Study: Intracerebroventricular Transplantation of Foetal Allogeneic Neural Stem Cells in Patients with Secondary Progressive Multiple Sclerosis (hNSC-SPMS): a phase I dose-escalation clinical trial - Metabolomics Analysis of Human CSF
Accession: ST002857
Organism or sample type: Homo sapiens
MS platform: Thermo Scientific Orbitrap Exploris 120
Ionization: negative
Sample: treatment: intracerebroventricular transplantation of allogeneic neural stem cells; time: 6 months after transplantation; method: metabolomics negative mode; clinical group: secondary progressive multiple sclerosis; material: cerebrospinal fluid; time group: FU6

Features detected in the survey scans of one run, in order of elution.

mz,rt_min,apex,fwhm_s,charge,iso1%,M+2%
207.106,1.95,8.7e5,6,1,11,-
301.006,1.95,7.9e5,1,-,-,-
359.065,1.95,4.3e5,8,-,-,-
227.004,1.95,4.2e5,1,-,-,-
447.064,1.95,4.0e5,1,-,-,-
227.022,1.95,3.5e5,2,-,-,-
319.104,1.95,2.5e5,1,-,-,-
259.083,1.95,2.2e5,1,-,-,-
127.897,1.95,1.4e5,2,-,-,-
227.202,1.95,1.3e5,9,-,-,-
358.994,1.95,1.3e5,2,-,-,-
238.098,1.95,1.2e5,10,-,-,-
593.122,1.95,1.2e5,12,-,-,-
594.123,1.95,1.1e5,2,-,-,-
74.990,1.95,1.1e5,2,-,-,-
269.212,1.95,1.1e5,4,-,-,-
113.024,1.95,8.9e4,45,-,-,-
163.840,1.95,8.6e4,3,-,-,-
208.106,1.95,6.7e4,10,-,-,-
143.108,1.95,8.8e5,1,-,-,-
138.020,1.95,5.9e5,1,-,-,-
168.030,1.95,5.1e5,1,-,-,-
144.045,1.95,3.2e5,2,-,-,-
181.087,1.95,9.5e4,5,-,-,-
227.129,1.95,6.9e4,1,-,-,-
146.966,1.96,2.2e5,13,-,-,-
182.989,1.96,1.7e5,1,-,-,-
177.968,1.96,6.9e4,4,-,-,-
167.837,1.96,1.9e5,3,-,-,-
215.033,1.96,1.0e5,13,-,-,-
252.874,1.96,7.8e4,6,-,-,-
237.098,1.96,1.1e6,10,-,-,-
161.100,1.96,9.4e5,7,-,-,-
256.192,1.96,2.3e5,1,-,-,-
235.065,1.96,2.0e5,1,-,-,-
155.071,1.96,1.9e5,2,-,-,-
323.169,1.96,1.4e5,2,-,-,-
301.060,1.97,1.4e6,1,-,-,-
287.044,1.97,1.2e6,1,-,-,-
279.164,1.97,1.1e6,1,1,13,-
393.172,1.97,4.4e5,1,1,20,-
150.989,1.97,3.9e5,1,-,-,-
379.156,1.97,3.6e5,2,-,-,-
421.223,1.97,3.1e5,1,-,-,-
369.127,1.97,2.8e5,1,-,-,-
226.987,1.97,2.8e5,1,-,-,-
302.059,1.97,2.3e5,1,-,-,-
329.233,1.97,1.9e5,2,-,-,-
303.057,1.97,1.6e5,2,-,-,-
396.146,1.97,1.4e5,1,-,-,-
395.151,1.97,9.7e4,1,-,-,-
228.991,1.97,9.6e4,17,-,-,-
171.832,1.97,7.9e4,3,-,-,-
451.087,1.97,7.5e4,1,-,-,-
411.094,1.97,7.1e4,1,-,-,-
230.766,1.97,7.1e4,6,-,-,-
299.026,1.97,9.5e5,1,-,-,-
123.902,1.97,7.2e5,5,-,-,-
238.877,1.97,2.1e5,5,-,-,-
212.129,1.97,8.8e4,1,-,-,-
234.761,1.97,8.7e4,6,-,-,-
163.040,1.97,8.6e4,4,-,-,-
253.145,1.97,6.7e4,6,-,-,-
297.207,1.97,6.4e4,1,-,-,-
223.020,1.98,1.5e5,3,-,-,-
307.155,1.98,7.7e4,2,-,-,-
305.216,1.98,7.8e5,2,1,17,-
214.833,1.98,4.5e5,7,-,-,-
253.075,1.98,1.8e5,2,-,-,-
179.986,1.98,1.4e5,1,-,-,-
138.965,1.98,1.1e5,9,-,-,-
99.007,1.98,8.3e4,7,-,-,-
277.181,1.98,7.2e4,1,-,-,-
223.128,1.98,6.7e4,4,-,-,-
131.035,1.98,6.4e4,18,-,-,-
312.731,1.99,5.5e5,6,-,-,-
89.024,1.99,5.5e5,9,-,-,-
382.068,1.99,5.2e5,1,-,-,-
314.729,1.99,4.4e5,5,-,-,-
257.176,1.99,3.9e5,3,-,-,-
283.104,1.99,2.7e5,10,-,-,-
156.067,1.99,1.0e5,3,-,-,-
297.169,1.99,7.0e4,2,-,-,-
147.947,1.99,7.2e5,11,-,-,-
212.835,1.99,4.9e5,6,-,-,-
227.794,1.99,3.9e5,9,-,-,-
310.733,1.99,3.3e5,5,-,-,-
149.945,1.99,3.2e5,10,-,-,-
271.888,1.99,2.9e5,9,-,-,-
167.837,1.99,2.8e5,2,-,-,-
179.056,1.99,1.9e5,2,-,-,-
409.167,1.99,1.3e5,1,-,-,-
190.051,1.99,1.2e5,2,-,-,-
337.185,1.99,1.1e5,2,-,-,-
283.043,1.99,8.1e4,4,-,-,-
385.140,1.99,7.9e4,1,-,-,-
191.056,1.99,7.8e4,1,-,-,-
89.941,1.99,7.0e4,7,-,-,-
189.838,1.99,6.7e4,8,-,-,-
251.078,1.99,6.3e4,2,-,-,-
397.227,2.00,1.1e6,1,1,21,-
123.902,2.00,7.4e5,2,-,-,-
136.863,2.00,5.8e5,6,-,-,-
407.187,2.00,3.4e5,1,-,-,-
125.900,2.00,3.2e5,8,-,-,-
383.143,2.00,2.6e5,1,-,-,-
316.727,2.00,1.9e5,5,-,-,-
216.830,2.00,1.8e5,6,-,-,-
410.162,2.00,1.3e5,1,-,-,-
239.023,2.00,9.4e4,1,-,-,-
332.174,2.00,9.4e4,1,-,-,-
269.176,2.00,9.1e4,7,-,-,-
187.840,2.00,8.6e4,9,-,-,-
239.095,2.00,6.9e4,6,-,-,-
273.886,2.00,6.5e4,8,-,-,-
149.061,2.00,1.3e6,2,1,8,-
150.002,2.00,6.5e5,2,-,-,-
199.134,2.00,5.6e5,3,-,-,-
421.227,2.00,4.1e5,1,-,-,-
236.879,2.00,2.5e5,5,-,-,-
103.957,2.00,2.5e5,6,-,-,-
105.955,2.00,1.2e5,5,-,-,-
160.038,2.00,1.2e5,13,-,-,-
114.936,2.00,1.1e5,5,-,-,-
171.139,2.00,1.0e5,24,-,-,-
336.776,2.00,8.4e4,4,-,-,-
209.118,2.00,6.9e4,1,-,-,-
441.253,2.01,5.6e5,1,-,-,-
91.022,2.01,1.6e5,1,-,-,-
357.192,2.01,7.4e4,5,-,-,-
318.036,2.01,9.0e5,1,-,-,-
319.034,2.01,6.9e5,1,-,-,-
161.046,2.01,6.3e5,2,-,-,-
178.077,2.01,5.6e5,1,-,-,-
275.114,2.01,5.0e5,2,-,-,-
261.098,2.01,4.1e5,2,1,11,-
380.033,2.01,3.0e5,1,-,-,-
321.120,2.01,2.8e5,2,-,-,-
365.039,2.01,2.7e5,1,-,-,-
485.279,2.01,2.3e5,1,-,-,-
415.234,2.01,2.1e5,1,-,-,-
171.832,2.01,1.3e5,3,-,-,-
431.032,2.01,1.2e5,2,-,-,-
135.042,2.01,8.8e4,16,-,-,-
80.002,2.01,6.3e4,6,-,-,-
136.863,2.01,6.1e5,1,-,-,-
297.120,2.01,4.8e5,10,-,-,-
302.005,2.01,3.5e5,1,-,-,-
409.236,2.01,2.8e5,1,-,-,-
347.011,2.01,1.9e5,1,-,-,-
158.911,2.01,1.5e5,3,-,-,-
241.108,2.01,1.2e5,1,-,-,-
389.181,2.01,1.1e5,2,-,-,-
722.352,2.01,1.0e5,1,-,-,-
282.995,2.01,8.7e4,2,-,-,-
314.083,2.01,8.4e4,4,-,-,-
311.091,2.01,7.3e4,1,-,-,-
303.765,2.01,7.0e4,3,-,-,-
257.103,2.01,7.0e4,5,-,-,-
343.213,2.02,1.4e6,1,1,17,-
179.986,2.02,9.9e5,1,-,-,-
445.296,2.02,4.1e5,1,-,-,-
318.229,2.02,4.1e5,1,-,-,-
403.197,2.02,2.6e5,2,-,-,-
157.123,2.02,2.2e5,6,-,-,-
169.087,2.02,2.0e5,1,-,-,-
291.160,2.02,1.6e5,2,-,-,-
313.042,2.02,1.5e5,3,-,-,-
211.134,2.02,1.0e5,3,-,-,-
111.045,2.02,8.0e4,3,-,-,-
200.137,2.02,7.8e4,3,-,-,-
286.202,2.02,9.3e5,1,-,-,-
708.349,2.02,4.7e5,1,3,106,-
329.288,2.02,3.6e5,9,-,-,-
226.181,2.02,2.8e5,1,-,-,-
335.117,2.02,2.7e5,1,-,-,-
397.159,2.02,2.1e5,1,-,-,-
421.203,2.02,2.0e5,1,-,-,-
358.993,2.02,1.2e5,2,-,-,-
479.118,2.02,9.9e4,3,-,-,-
85.030,2.02,8.0e4,7,-,-,-
251.114,2.02,6.7e4,6,-,-,-
337.206,2.03,1.3e6,1,-,-,-
307.195,2.03,5.1e5,3,1,14,-
237.044,2.03,3.4e5,1,-,-,-
256.236,2.03,2.2e5,19,-,-,-
175.076,2.03,1.8e5,3,-,-,-
417.156,2.03,9.6e4,2,-,-,-
261.985,2.03,8.6e4,17,-,-,-
227.129,2.03,8.4e4,4,-,-,-
395.138,2.03,7.7e4,1,-,-,-
300.026,2.03,5.3e5,2,-,-,-
167.837,2.03,3.2e5,2,-,-,-
226.025,2.03,3.0e5,1,-,-,-
259.119,2.03,2.4e5,1,-,-,-
167.020,2.03,2.2e5,1,-,-,-
285.171,2.03,2.1e5,2,-,-,-
302.059,2.03,1.9e5,1,-,-,-
303.057,2.03,1.7e5,1,-,-,-
291.031,2.03,1.6e5,1,-,-,-
